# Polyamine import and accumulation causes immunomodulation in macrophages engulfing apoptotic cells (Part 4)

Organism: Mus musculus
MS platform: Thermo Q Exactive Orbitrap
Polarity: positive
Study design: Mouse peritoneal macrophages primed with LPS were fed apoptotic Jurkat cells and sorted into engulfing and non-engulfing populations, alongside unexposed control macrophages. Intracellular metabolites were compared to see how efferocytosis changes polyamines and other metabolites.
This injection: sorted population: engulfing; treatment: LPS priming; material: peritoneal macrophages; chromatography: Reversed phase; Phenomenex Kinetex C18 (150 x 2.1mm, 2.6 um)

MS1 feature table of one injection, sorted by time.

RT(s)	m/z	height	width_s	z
130	72.045	5.1e5	2	-
130	199.987	2.5e4	3	-
131	238.129	1.3e5	20	1
131	140.076	6.7e4	4	-
131	198.087	6.6e4	14	-
131	113.076	2.2e4	3	-
131	124.091	1.8e4	3	-
132	101.071	1.3e6	2	-
132	505.388	3.7e4	6	2
132	354.284	2.1e4	4	-
132	117.066	1.3e6	15	1
132	100.040	9.1e5	6	-
132	74.061	3.9e5	8	-
132	75.056	3.7e5	5	-
132	131.081	3.5e5	19	-
132	81.043	3.9e4	2	-
133	144.982	3.2e5	2	-
133	280.263	2.8e5	2	1
133	146.980	1.5e5	1	-
133	158.092	6.7e4	17	-
133	320.255	2.9e4	2	-
133	104.071	2.4e4	8	-
133	343.331	5.0e4	2	1
133	132.055	2.4e4	7	-
134	537.378	2.4e4	2	-
134	124.051	4.2e5	7	-
134	98.072	1.1e6	12	-
134	72.045	8.5e5	4	1
134	68.050	6.3e5	2	-
134	84.058	4.8e5	3	1
134	102.075	8.2e4	3	-
134	140.077	7.2e4	9	-
134	101.043	3.9e4	11	-
134	236.221	3.4e4	2	-
134	267.171	2.6e4	2	-
134	172.096	2.4e4	14	-
134	184.071	2.3e4	3	-
134	101.108	2.1e4	3	-
135	493.352	4.4e4	2	2
135	471.339	4.1e4	1	2
135	219.195	3.4e4	2	-
135	294.263	2.8e4	2	-
135	515.365	2.2e4	2	-
135	296.257	1.2e5	3	1
135	341.315	5.2e4	2	-
135	163.075	4.3e4	2	-
135	388.210	4.3e4	1	-
135	343.153	4.0e4	2	-
135	360.179	3.7e4	2	-
135	449.326	3.4e4	2	2
135	200.200	2.7e4	2	-
135	74.097	1.1e6	2	-
135	113.067	5.0e4	9	-
136	153.089	1.3e5	9	-
136	82.053	1.1e5	16	-
136	132.102	3.4e4	13	-
136	86.037	3.3e4	10	-
136	399.249	1.2e5	2	1
137	444.307	3.0e4	2	-
137	532.382	2.2e4	2	-
137	488.356	2.5e4	1	-
137	444.330	2.0e4	2	-
137	226.216	3.0e4	3	-
138	71.061	1.1e6	1	-
138	168.076	5.9e4	5	-
138	306.263	3.9e4	2	-
138	157.060	3.2e4	13	-
138	372.346	2.6e4	3	-
138	204.087	1.9e4	4	-
138	139.098	1.9e4	14	-
138	158.056	1.8e4	9	-
138	190.108	1.8e4	5	-
138	338.340	9.3e5	5	1
138	160.074	1.0e5	3	-
138	134.071	9.7e4	13	-
138	175.097	7.0e4	13	-
138	123.067	5.6e4	8	-
138	193.108	4.8e4	6	-
138	164.082	4.0e4	14	-
138	151.074	4.0e4	11	-
138	153.077	3.9e4	4	-
138	146.071	3.5e4	3	-
138	211.082	3.4e4	9	-
138	119.060	3.3e4	4	-
138	163.061	3.3e4	3	-
138	173.082	3.0e4	6	-
138	188.092	2.6e4	4	-
138	206.103	2.5e4	11	-
138	162.085	2.4e4	3	-
138	121.076	2.4e4	5	-
138	125.035	2.3e4	11	-
138	110.084	2.2e4	4	-
138	112.051	4.0e5	10	-
138	109.040	3.8e4	9	-
138	147.066	3.3e4	8	-
138	132.055	3.3e4	4	-
138	139.061	2.7e4	6	-
138	137.058	2.1e4	10	-
139	122.071	1.0e6	13	1
139	124.051	7.5e5	3	1
139	135.079	1.7e5	19	-
139	100.051	1.1e5	12	-
139	140.045	9.8e4	9	-
139	140.076	8.3e4	11	-
139	92.035	6.1e4	3	-
139	113.067	5.4e4	9	-
139	195.087	5.2e4	4	-
139	131.045	4.6e4	4	-
139	150.102	4.4e4	4	-
139	116.082	4.3e4	4	-
139	134.045	4.1e4	4	-
139	128.082	4.0e4	4	-
139	181.072	4.0e4	5	-
139	170.056	3.4e4	8	-
139	183.087	3.2e4	6	-
139	180.100	3.1e4	4	-
139	207.124	3.1e4	3	-
139	186.087	3.0e4	3	-
139	151.061	2.7e4	10	-
139	182.092	2.6e4	11	-
139	207.087	2.4e4	8	-
139	159.066	2.4e4	13	-
139	114.079	2.2e4	4	-
139	116.046	2.1e4	7	-
139	140.091	2.0e4	3	-
139	100.027	2.0e4	6	-
139	116.054	1.8e4	11	-
139	203.142	8.8e4	3	-
139	81.043	5.2e4	4	-
139	125.107	2.3e4	7	-
139	118.065	2.3e4	7	-
139	140.118	1.9e4	15	-
139	132.085	1.9e4	18	-
140	352.305	4.4e4	2	-
140	291.252	4.2e4	2	-
140	74.097	1.3e6	5	-
140	308.278	7.6e4	2	-
140	113.068	4.4e4	3	-
140	336.309	2.9e4	2	-
141	403.231	1.1e5	2	1
141	448.289	6.6e4	2	1
141	425.213	3.0e4	2	-
141	298.273	8.2e4	2	1
141	343.331	3.2e4	2	-
142	280.263	3.8e4	3	-
142	722.504	1.9e4	2	-
142	74.061	4.7e5	7	-
142	140.086	6.1e4	6	-
142	117.030	5.3e4	2	-
142	70.066	5.0e4	16	-
142	113.074	4.2e4	6	-
142	106.050	2.0e4	3	-
142	124.051	5.0e5	11	-
142	75.056	4.1e5	5	-
142	114.074	3.7e5	13	-
142	74.048	3.0e5	5	-
142	90.055	2.8e5	5	-
142	96.069	1.2e5	5	-
142	86.061	1.2e5	5	-
142	73.040	1.0e5	5	-
142	116.058	9.5e4	5	-
142	100.076	7.8e4	19	-
142	133.061	6.7e4	5	-
142	156.040	5.7e4	7	-
142	172.071	5.1e4	3	-
142	150.090	4.8e4	7	-
142	126.079	4.7e4	5	-
142	89.071	4.1e4	5	-
142	104.035	3.5e4	3	-
142	140.089	3.2e4	21	-
142	225.098	3.1e4	12	-
142	125.095	2.9e4	4	-
142	178.108	2.7e4	6	-
142	142.097	2.7e4	8	-
142	98.080	2.3e4	22	-
142	113.076	2.1e4	6	-
142	170.117	1.9e4	3	-
143	322.294	4.0e4	6	-
143	590.425	3.6e4	2	-
143	678.476	3.6e4	3	-
143	634.450	3.4e4	2	-
143	155.092	3.1e4	5	-
143	375.320	2.6e4	3	-
143	136.076	2.5e4	3	-
143	122.059	2.3e4	3	-
143	142.122	1.9e4	9	-
143	278.247	3.3e4	3	-
143	546.398	4.9e4	2	1
143	458.346	4.3e4	3	-
143	414.320	3.4e4	3	-
143	502.372	3.3e4	2	-
144	480.156	7.9e4	3	1
144	463.129	5.7e4	2	1
144	172.133	2.9e4	4	-
145	140.076	6.3e4	4	-
145	115.075	2.5e4	8	-
145	126.030	1.9e4	5	-
145	95.061	5.6e5	32	-
145	144.982	5.2e5	1	-
145	82.053	1.2e5	7	-
